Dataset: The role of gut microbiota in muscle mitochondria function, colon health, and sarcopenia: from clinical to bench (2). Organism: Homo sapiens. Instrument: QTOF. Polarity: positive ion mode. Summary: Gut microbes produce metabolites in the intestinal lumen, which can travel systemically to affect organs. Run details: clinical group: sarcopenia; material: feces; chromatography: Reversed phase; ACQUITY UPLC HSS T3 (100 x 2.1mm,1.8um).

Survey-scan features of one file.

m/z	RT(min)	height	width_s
98.962	1.47	6.1e2	5
239.137	1.47	4.7e2	7
94.041	1.47	4.6e2	36
105.045	1.48	6.9e2	8
173.078	1.48	4.2e2	3
196.097	1.48	2.9e2	4
182.067	1.49	8.2e2	6
87.925	1.49	3.5e2	11
181.058	1.50	5.2e2	7
259.049	1.50	3.2e2	4
91.015	1.52	3.8e2	30
158.118	1.52	3.6e2	2
84.996	1.52	2.4e2	3
69.994	1.53	5.9e2	32
283.983	1.53	3.6e2	3
342.153	1.53	3.4e2	6
177.948	1.54	5.2e2	29
136.922	1.54	4.1e2	10
239.025	1.54	3.5e2	5
191.022	1.55	4.8e2	38
246.995	1.55	4.7e2	5
347.191	1.55	2.6e2	4
205.969	1.56	6.2e2	5
126.022	1.56	5.1e2	41
287.972	1.56	4.7e2	3
166.051	1.56	3.5e2	5
215.990	1.56	3.4e2	8
153.041	1.57	6.6e2	5
210.075	1.57	3.7e2	3
285.082	1.57	3.3e2	4
245.160	1.58	6.9e2	5
190.988	1.58	3.8e2	16
74.932	1.58	3.5e2	8
184.060	1.58	6.6e2	8
141.005	1.58	3.2e2	11
127.956	1.58	3.0e2	19
163.086	1.59	4.3e2	5
142.953	1.59	3.9e2	23
141.040	1.60	9.4e2	38
267.134	1.60	4.4e2	5
183.051	1.60	4.3e2	3
190.106	1.60	3.5e2	3
141.066	1.60	3.2e2	6
212.090	1.60	2.7e2	3
166.123	1.61	5.2e2	4
69.516	1.61	3.9e2	17
128.951	1.62	5.3e2	30
200.092	1.62	3.4e2	6
159.971	1.62	3.0e2	5
70.981	1.63	9.6e2	32
158.937	1.63	5.3e2	36
180.101	1.63	4.6e2	8
272.937	1.63	3.2e2	10
70.992	1.63	3.2e2	3
170.081	1.63	4.0e2	3
122.964	1.63	3.7e2	17
99.979	1.64	1.1e3	37
256.176	1.64	6.1e2	6
132.958	1.64	5.0e2	39
211.107	1.64	4.5e2	8
84.045	1.64	3.5e2	13
81.070	1.64	3.1e2	4
218.925	1.64	2.8e2	5
114.067	1.65	3.3e2	10
175.028	1.66	8.9e2	35
145.007	1.66	8.4e2	29
107.967	1.66	3.1e2	20
76.076	1.66	2.5e2	3
246.145	1.67	9.3e2	12
171.966	1.67	9.3e2	23
70.958	1.67	8.9e2	40
180.088	1.67	5.9e2	6
100.944	1.67	4.8e2	33
111.984	1.67	4.7e2	26
61.527	1.67	3.7e2	11
126.999	1.67	3.4e2	26
131.049	1.67	3.1e2	4
142.976	1.68	1.1e3	27
256.964	1.68	1.0e3	20
112.953	1.68	7.7e2	26
125.026	1.68	6.0e2	40
255.964	1.68	2.6e2	5
157.974	1.68	7.6e2	73
159.993	1.68	5.7e2	27
242.150	1.68	5.4e2	7
289.939	1.68	5.2e2	23
262.981	1.68	3.1e2	4
187.064	1.69	1.2e3	39
153.979	1.69	4.2e2	20
149.060	1.69	4.0e2	4
70.943	1.69	3.5e2	14
182.081	1.70	4.5e2	6
78.023	1.70	3.9e2	14
174.964	1.71	8.0e2	38
113.964	1.71	7.7e2	34
119.035	1.71	5.7e2	3
209.092	1.71	5.0e2	3
331.950	1.71	4.5e2	19
225.120	1.71	4.3e2	7
200.022	1.71	3.8e2	26
